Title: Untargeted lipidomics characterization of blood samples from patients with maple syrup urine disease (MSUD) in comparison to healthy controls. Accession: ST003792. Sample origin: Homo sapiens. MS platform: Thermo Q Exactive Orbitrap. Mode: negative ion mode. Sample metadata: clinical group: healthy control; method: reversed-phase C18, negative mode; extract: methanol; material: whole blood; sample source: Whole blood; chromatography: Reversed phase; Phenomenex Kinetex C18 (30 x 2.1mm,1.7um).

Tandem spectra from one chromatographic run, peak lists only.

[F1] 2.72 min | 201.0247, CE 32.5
m=59.0123 h=100, m=201.0247 h=26, m=157.0344 h=11, m=87.0073 h=7, m=159.0142 h=4

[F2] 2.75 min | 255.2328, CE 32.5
m=255.2327 h=100, m=255.1901 h=1

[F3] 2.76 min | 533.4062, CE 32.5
m=59.0123 h=100, m=473.3863 h=48, m=457.3528 h=13, m=219.0866 h=12, m=289.8278 h=5
m=113.0836 h=5, m=69.0114 h=4, m=316.6861 h=4, m=276.8695 h=4, m=182.7984 h=4

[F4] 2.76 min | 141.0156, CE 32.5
m=59.0123 h=100

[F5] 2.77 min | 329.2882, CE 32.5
m=329.2881 h=100, m=74.9891 h=15, m=311.2775 h=10, m=313.2542 h=5, m=92.9997 h=5
m=280.8913 h=3, m=128.9720 h=3, m=133.0675 h=3, m=94.9698 h=3, m=64.0107 h=3
m=51.0497 h=2

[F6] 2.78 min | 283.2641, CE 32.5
m=283.2641 h=100, m=91.5662 h=2

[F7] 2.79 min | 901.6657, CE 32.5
m=78.9575 h=100, m=827.6283 h=84, m=168.0420 h=78, m=122.9838 h=4, m=91.9620 h=4
m=827.4663 h=3

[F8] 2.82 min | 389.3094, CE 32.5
m=59.0123 h=100

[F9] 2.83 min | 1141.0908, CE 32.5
m=171.0652 h=100, m=189.0759 h=60, m=127.0750 h=36, m=476.7537 h=6, m=446.4848 h=5
m=279.0180 h=5, m=267.2336 h=5, m=503.8651 h=4

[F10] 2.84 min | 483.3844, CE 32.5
m=483.3846 h=100, m=139.0388 h=15, m=90.9538 h=4, m=60.9102 h=4, m=202.0622 h=3
m=87.9977 h=3

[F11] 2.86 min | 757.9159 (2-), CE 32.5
m=281.2483 h=100, m=282.2524 h=58, m=295.2286 h=44, m=296.2324 h=42, m=290.0876 h=29
m=283.2630 h=29, m=673.2300 h=23, m=293.2118 h=19, m=495.4404 h=19, m=113.0228 h=19
m=611.3162 h=17, m=347.6630 h=15, m=878.4844 h=15, m=297.2401 h=15, m=402.7484 h=13
m=226.0896 h=13, m=449.1870 h=12, m=314.3696 h=12, m=215.0252 h=12, m=110.1758 h=11

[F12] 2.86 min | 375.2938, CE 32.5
m=91.5644 h=100, m=91.5708 h=34, m=219.6910 h=19, m=133.8131 h=17, m=123.1027 h=15
m=87.5330 h=14, m=51.5532 h=11

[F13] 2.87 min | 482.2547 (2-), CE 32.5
m=78.9575 h=100, m=241.0117 h=74, m=283.2645 h=72, m=96.9682 h=63, m=303.2328 h=52
m=91.5679 h=42, m=152.9950 h=25, m=304.2368 h=11, m=223.0007 h=11, m=259.2430 h=11
m=628.5392 h=10, m=420.8107 h=9, m=86.2154 h=9, m=305.1249 h=9, m=551.7769 h=8
m=367.8075 h=8, m=218.2639 h=8, m=233.7144 h=7, m=135.8591 h=7, m=77.9208 h=6

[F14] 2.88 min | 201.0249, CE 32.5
m=59.0123 h=100, m=201.0244 h=20, m=87.0070 h=10, m=157.0345 h=8

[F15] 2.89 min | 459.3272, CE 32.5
m=459.3271 h=100, m=59.0122 h=5, m=51.0373 h=4, m=317.3195 h=2, m=51.0352 h=2
m=199.2326 h=2, m=116.8428 h=2, m=83.8700 h=2

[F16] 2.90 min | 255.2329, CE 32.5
m=255.2328 h=100, m=255.1904 h=1, m=255.2878 h=1, m=255.1763 h=1

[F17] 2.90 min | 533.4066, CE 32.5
m=59.0123 h=100, m=473.3860 h=52, m=219.0874 h=11, m=457.3533 h=11, m=387.2774 h=7
m=258.1454 h=3

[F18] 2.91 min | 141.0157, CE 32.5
m=59.0123 h=100

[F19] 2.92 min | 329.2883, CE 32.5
m=329.2881 h=100, m=311.2779 h=11, m=74.9892 h=9, m=92.9997 h=5, m=313.2553 h=3
m=322.8486 h=3, m=119.0734 h=2, m=69.0166 h=2, m=64.9436 h=2

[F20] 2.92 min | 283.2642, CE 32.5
m=283.2642 h=100, m=91.5668 h=1

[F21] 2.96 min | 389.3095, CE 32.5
m=59.0123 h=100

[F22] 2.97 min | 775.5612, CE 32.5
m=168.0421 h=100, m=78.9575 h=90, m=701.5250 h=34, m=713.2712 h=7, m=446.2691 h=7
m=433.9673 h=7, m=530.9086 h=6, m=101.9252 h=6, m=280.7043 h=6, m=170.8139 h=5
m=112.8888 h=5, m=120.9218 h=5

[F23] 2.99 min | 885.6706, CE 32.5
m=78.9574 h=100, m=168.0419 h=85, m=811.6340 h=81, m=281.2480 h=9, m=152.9947 h=6
m=282.2538 h=5, m=283.2635 h=5, m=546.3163 h=5, m=594.5615 h=5, m=241.0115 h=4
m=337.1437 h=4, m=789.6450 h=4, m=96.9680 h=4, m=319.2278 h=4, m=714.4380 h=4
m=134.0439 h=3

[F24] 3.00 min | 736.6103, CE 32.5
m=78.9575 h=100, m=61.9867 h=86, m=168.0423 h=79, m=662.5281 h=61, m=59.0123 h=54
m=227.2008 h=47, m=199.1693 h=27, m=255.2328 h=23, m=139.1114 h=20, m=170.0470 h=18
m=676.5908 h=17, m=169.0456 h=16, m=661.5198 h=12, m=80.9617 h=11, m=252.2367 h=9
m=434.4525 h=8, m=184.0568 h=7, m=129.8553 h=7, m=147.8848 h=6

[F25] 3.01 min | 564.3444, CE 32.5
m=564.3444 h=100, m=85.0026 h=1, m=366.8493 h=1, m=132.8972 h=1, m=107.0774 h=1

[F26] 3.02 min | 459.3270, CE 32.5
m=459.3273 h=100, m=51.0375 h=4, m=51.0353 h=2, m=396.1069 h=2, m=214.1866 h=2
m=83.1191 h=2, m=61.0810 h=1

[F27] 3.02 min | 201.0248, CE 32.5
m=59.0123 h=100, m=201.0249 h=23, m=157.0346 h=11, m=87.0073 h=9, m=103.0019 h=3
m=107.1042 h=3

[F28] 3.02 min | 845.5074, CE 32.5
m=61.9868 h=100, m=91.5641 h=6

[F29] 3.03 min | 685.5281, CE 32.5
m=78.9575 h=100, m=168.0424 h=78, m=685.5302 h=35, m=242.0510 h=8, m=321.9391 h=8
m=74.0882 h=8

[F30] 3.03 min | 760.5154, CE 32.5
m=78.9574 h=100, m=168.0421 h=76, m=686.5325 h=65, m=281.2485 h=30, m=152.9946 h=22
m=255.2327 h=21, m=169.0457 h=10, m=283.2641 h=8, m=417.2412 h=8, m=59.0123 h=7
m=685.5318 h=5, m=391.2260 h=4, m=96.9681 h=4, m=673.4821 h=4
